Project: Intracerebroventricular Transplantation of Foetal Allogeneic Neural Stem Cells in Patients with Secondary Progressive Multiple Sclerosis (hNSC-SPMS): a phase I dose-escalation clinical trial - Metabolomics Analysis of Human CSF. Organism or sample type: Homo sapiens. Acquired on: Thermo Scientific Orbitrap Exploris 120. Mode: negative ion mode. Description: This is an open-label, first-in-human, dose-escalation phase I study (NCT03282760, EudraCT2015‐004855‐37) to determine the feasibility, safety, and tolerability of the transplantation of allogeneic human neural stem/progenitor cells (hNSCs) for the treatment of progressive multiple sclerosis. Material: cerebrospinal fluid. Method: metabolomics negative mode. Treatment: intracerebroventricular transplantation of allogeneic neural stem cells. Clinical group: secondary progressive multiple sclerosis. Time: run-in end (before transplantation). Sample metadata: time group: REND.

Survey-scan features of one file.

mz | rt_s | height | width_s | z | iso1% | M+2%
221.002 | 44 | 3.0e5 | 3 | - | - | -
544.964 | 44 | 3.0e5 | 2 | - | - | -
672.435 | 44 | 3.0e5 | 3 | - | - | -
818.900 | 44 | 2.8e5 | 5 | - | - | -
802.897 | 44 | 2.5e5 | 6 | - | - | -
628.981 | 44 | 2.4e5 | 6 | - | - | -
660.956 | 44 | 2.1e5 | 5 | - | - | -
869.930 | 44 | 2.1e5 | 6 | - | - | -
316.985 | 44 | 2.0e5 | 4 | - | - | -
525.469 | 44 | 2.0e5 | 4 | - | - | -
690.904 | 44 | 1.9e5 | 7 | - | - | -
802.926 | 44 | 1.8e5 | 3 | - | - | -
900.930 | 44 | 1.8e5 | 5 | - | - | -
576.952 | 44 | 1.8e5 | 5 | - | - | -
763.463 | 44 | 1.7e5 | 1 | - | - | -
639.956 | 45 | 1.1e6 | 6 | 1 | 38 | -
557.953 | 45 | 1.1e6 | 6 | - | - | -
360.990 | 45 | 8.6e5 | 7 | - | - | -
610.935 | 45 | 7.6e5 | 6 | 1 | 54 | -
590.968 | 45 | 7.5e5 | 7 | - | - | -
724.915 | 45 | 4.1e5 | 6 | - | - | -
584.939 | 45 | 4.0e5 | 6 | - | - | -
659.925 | 45 | 3.7e5 | 6 | - | - | -
278.986 | 45 | 3.5e5 | 8 | - | - | -
565.940 | 45 | 3.3e5 | 3 | - | - | -
713.436 | 45 | 3.3e5 | 5 | - | - | -
644.929 | 45 | 3.1e5 | 6 | - | - | -
429.023 | 45 | 2.8e5 | 6 | - | - | -
664.925 | 45 | 2.8e5 | 7 | - | - | -
654.921 | 45 | 2.8e5 | 6 | - | - | -
778.935 | 45 | 2.8e5 | 7 | - | - | -
729.975 | 45 | 2.8e5 | 6 | - | - | -
675.898 | 45 | 2.6e5 | 5 | - | - | -
746.422 | 45 | 2.3e5 | 4 | - | - | -
880.906 | 45 | 2.3e5 | 6 | - | - | -
326.966 | 45 | 2.0e5 | 4 | - | - | -
932.878 | 45 | 1.9e5 | 6 | - | - | -
820.917 | 45 | 1.8e5 | 6 | - | - | -
597.946 | 45 | 1.8e5 | 4 | - | - | -
606.999 | 45 | 1.8e5 | 4 | - | - | -
596.937 | 45 | 1.8e5 | 3 | - | - | -
758.908 | 45 | 1.7e5 | 5 | - | - | -
565.969 | 45 | 1.2e6 | 6 | - | - | -
577.949 | 45 | 1.1e6 | 5 | - | - | -
720.950 | 45 | 1.1e6 | 6 | - | - | -
647.972 | 45 | 9.4e5 | 6 | - | - | -
556.944 | 45 | 8.7e5 | 7 | - | - | -
182.989 | 45 | 8.0e5 | 9 | - | - | -
314.969 | 45 | 7.8e5 | 8 | - | - | -
524.967 | 45 | 7.8e5 | 6 | - | - | -
548.957 | 45 | 5.9e5 | 7 | - | - | -
510.025 | 45 | 5.6e5 | 8 | 1 | 31 | -
164.978 | 45 | 5.5e5 | 5 | - | - | -
647.944 | 45 | 4.9e5 | 5 | - | - | -
354.961 | 45 | 4.2e5 | 6 | - | - | -
696.932 | 45 | 3.7e5 | 7 | - | - | -
884.899 | 45 | 3.7e5 | 6 | - | - | -
594.989 | 45 | 3.7e5 | 7 | - | - | -
909.925 | 45 | 3.3e5 | 4 | - | - | -
655.959 | 45 | 3.2e5 | 6 | - | - | -
546.474 | 45 | 3.1e5 | 6 | 2 | 55 | -
753.908 | 45 | 3.0e5 | 5 | - | - | -
720.922 | 45 | 2.9e5 | 6 | - | - | -
578.451 | 45 | 2.8e5 | 6 | - | - | -
74.025 | 45 | 2.7e5 | 35 | - | - | -
736.924 | 45 | 2.4e5 | 6 | - | - | -
631.433 | 45 | 2.4e5 | 4 | - | - | -
630.903 | 45 | 2.4e5 | 4 | - | - | -
127.038 | 45 | 2.3e5 | 5 | - | - | -
497.963 | 45 | 2.3e5 | 5 | - | - | -
529.940 | 45 | 2.2e5 | 2 | - | - | -
225.024 | 45 | 2.2e5 | 9 | - | - | -
885.961 | 45 | 2.1e5 | 5 | - | - | -
791.895 | 45 | 1.7e5 | 3 | - | - | -
561.982 | 45 | 1.6e5 | 6 | - | - | -
487.931 | 45 | 1.5e5 | 3 | - | - | -
91.022 | 45 | 1.1e6 | 6 | - | - | -
142.996 | 45 | 5.6e5 | 7 | - | - | -
666.942 | 45 | 5.3e5 | 6 | - | - | -
741.956 | 45 | 4.4e5 | 6 | - | - | -
619.453 | 45 | 4.1e5 | 5 | - | - | -
803.960 | 45 | 4.0e5 | 6 | - | - | -
628.477 | 45 | 4.0e5 | 6 | - | - | -
599.457 | 45 | 3.9e5 | 5 | 1 | 43 | -
712.964 | 45 | 3.3e5 | 2 | - | - | -
618.923 | 45 | 3.3e5 | 4 | - | - | -
581.915 | 45 | 3.1e5 | 4 | - | - | -
509.944 | 45 | 2.8e5 | 3 | - | - | -
782.958 | 45 | 2.5e5 | 6 | - | - | -
760.886 | 45 | 2.4e5 | 3 | - | - | -
779.914 | 45 | 2.4e5 | 6 | - | - | -
572.975 | 45 | 2.4e5 | 5 | - | - | -
697.911 | 45 | 2.4e5 | 5 | - | - | -
854.909 | 45 | 2.3e5 | 7 | - | - | -
842.888 | 45 | 1.8e5 | 6 | - | - | -
388.985 | 45 | 1.8e5 | 5 | - | - | -
859.873 | 45 | 1.5e5 | 2 | - | - | -
704.919 | 45 | 1.4e6 | 6 | - | - | -
868.925 | 45 | 9.1e5 | 6 | - | - | -
744.912 | 45 | 6.6e5 | 6 | - | - | -
518.967 | 45 | 6.3e5 | 8 | - | - | -
688.945 | 45 | 4.4e5 | 5 | - | - | -
548.929 | 45 | 3.9e5 | 5 | - | - | -
685.931 | 45 | 3.6e5 | 5 | - | - | -
765.917 | 45 | 3.5e5 | 5 | - | - | -
761.924 | 45 | 2.4e5 | 5 | - | - | -
695.894 | 45 | 2.3e5 | 4 | - | - | -
564.874 | 45 | 2.2e5 | 2 | - | - | -
475.950 | 45 | 2.2e5 | 5 | - | - | -
412.992 | 45 | 2.2e5 | 7 | - | - | -
754.974 | 45 | 2.1e5 | 8 | - | - | -
850.875 | 45 | 2.1e5 | 6 | - | - | -
773.905 | 45 | 2.1e5 | 5 | - | - | -
524.939 | 45 | 1.8e5 | 2 | - | - | -
576.998 | 45 | 1.6e5 | 4 | - | - | -
542.928 | 45 | 1.5e5 | 3 | - | - | -
852.892 | 45 | 1.1e5 | 3 | - | - | -
545.973 | 46 | 1.3e6 | 6 | - | - | -
166.994 | 46 | 1.2e6 | 8 | - | - | -
248.997 | 46 | 1.1e6 | 6 | - | - | -
606.971 | 46 | 1.1e6 | 6 | - | - | -
627.976 | 46 | 1.1e6 | 6 | - | - | -
622.916 | 46 | 9.9e5 | 7 | - | - | -
651.937 | 46 | 8.6e5 | 6 | 1 | 60 | -
504.971 | 46 | 8.3e5 | 6 | - | - | -
700.954 | 46 | 7.2e5 | 6 | - | - | -
536.948 | 46 | 6.9e5 | 6 | - | - | -
589.930 | 46 | 5.8e5 | 5 | - | - | -
538.965 | 46 | 5.5e5 | 4 | - | - | -
810.883 | 46 | 4.8e5 | 6 | 1 | 42 | -
683.914 | 46 | 4.5e5 | 5 | - | - | -
591.947 | 46 | 4.4e5 | 6 | - | - | -
667.939 | 46 | 4.2e5 | 6 | - | - | -
642.912 | 46 | 4.2e5 | 5 | - | - | -
839.905 | 46 | 4.0e5 | 6 | - | - | -
614.958 | 46 | 4.0e5 | 6 | - | - | -
661.969 | 46 | 3.7e5 | 4 | - | - | -
483.966 | 46 | 3.5e5 | 4 | - | - | -
757.901 | 46 | 3.2e5 | 6 | - | - | -
679.920 | 46 | 3.1e5 | 5 | - | - | -
746.928 | 46 | 3.1e5 | 5 | - | - | -
603.927 | 46 | 3.0e5 | 4 | - | - | -
495.946 | 46 | 2.9e5 | 6 | - | - | -
517.453 | 46 | 2.7e5 | 5 | 2 | 99 | -
788.937 | 46 | 2.2e5 | 6 | - | - | -
921.908 | 46 | 2.1e5 | 5 | - | - | -
624.931 | 46 | 2.1e5 | 6 | - | - | -
844.878 | 46 | 1.9e5 | 2 | - | - | -
408.969 | 46 | 1.8e5 | 5 | - | - | -
428.977 | 46 | 1.8e5 | 2 | - | - | -
893.892 | 46 | 1.8e5 | 2 | - | - | -
573.984 | 46 | 1.7e5 | 3 | - | - | -
220.945 | 46 | 1.7e5 | 3 | - | - | -
595.492 | 46 | 1.6e5 | 3 | - | - | -
346.974 | 46 | 1.4e5 | 5 | - | - | -
689.447 | 46 | 1.4e5 | 4 | - | - | -
733.940 | 46 | 6.9e5 | 6 | - | - | -
662.909 | 46 | 5.5e5 | 6 | - | - | -
754.438 | 46 | 2.1e5 | 3 | - | - | -
860.938 | 46 | 2.0e5 | 6 | - | - | -
974.889 | 46 | 1.9e5 | 5 | - | - | -
876.912 | 46 | 1.9e5 | 5 | - | - | -
823.958 | 46 | 1.9e5 | 3 | - | - | -
633.450 | 46 | 1.8e5 | 3 | - | - | -
659.952 | 46 | 1.0e6 | 6 | - | - | -
671.933 | 46 | 8.1e5 | 6 | - | - | -
182.013 | 46 | 6.2e5 | 7 | - | - | -
774.942 | 46 | 6.1e5 | 6 | - | - | -
663.918 | 46 | 5.0e5 | 6 | - | - | -
652.439 | 46 | 2.4e5 | 6 | - | - | -
787.424 | 46 | 2.4e5 | 4 | - | - | -
717.907 | 46 | 2.0e5 | 5 | - | - | -
597.917 | 46 | 1.9e5 | 2 | - | - | -
863.866 | 46 | 1.4e5 | 2 | - | - | -
570.435 | 46 | 1.4e5 | 3 | - | - | -
612.444 | 46 | 1.4e5 | 3 | - | - | -
826.857 | 46 | 1.1e5 | 4 | - | - | -
566.471 | 47 | 3.9e5 | 6 | - | - | -
681.459 | 47 | 2.9e5 | 6 | - | - | -
369.980 | 47 | 2.7e5 | 8 | - | - | -
722.461 | 47 | 2.7e5 | 6 | - | - | -
671.905 | 47 | 2.5e5 | 5 | - | - | -
859.900 | 47 | 2.4e5 | 2 | - | - | -
749.945 | 47 | 2.0e5 | 6 | - | - | -
794.965 | 47 | 1.5e5 | 4 | - | - | -
916.848 | 47 | 1.3e5 | 4 | - | - | -
618.951 | 47 | 1.2e6 | 6 | - | - | -
692.938 | 47 | 8.8e5 | 6 | - | - | -
599.961 | 47 | 6.6e5 | 7 | - | - | -
630.932 | 47 | 6.3e5 | 6 | - | - | -
712.935 | 47 | 5.8e5 | 6 | - | - | -
528.932 | 47 | 4.9e5 | 6 | - | - | -
329.988 | 47 | 4.4e5 | 7 | - | - | -
700.926 | 47 | 3.9e5 | 6 | - | - | -
623.923 | 47 | 3.7e5 | 4 | - | - | -
777.897 | 47 | 2.9e5 | 4 | - | - | -
638.919 | 47 | 2.7e5 | 5 | - | - | -
818.927 | 47 | 2.2e5 | 6 | - | - | -
869.427 | 47 | 2.0e5 | 2 | - | - | -
772.906 | 47 | 1.9e5 | 7 | - | - | -
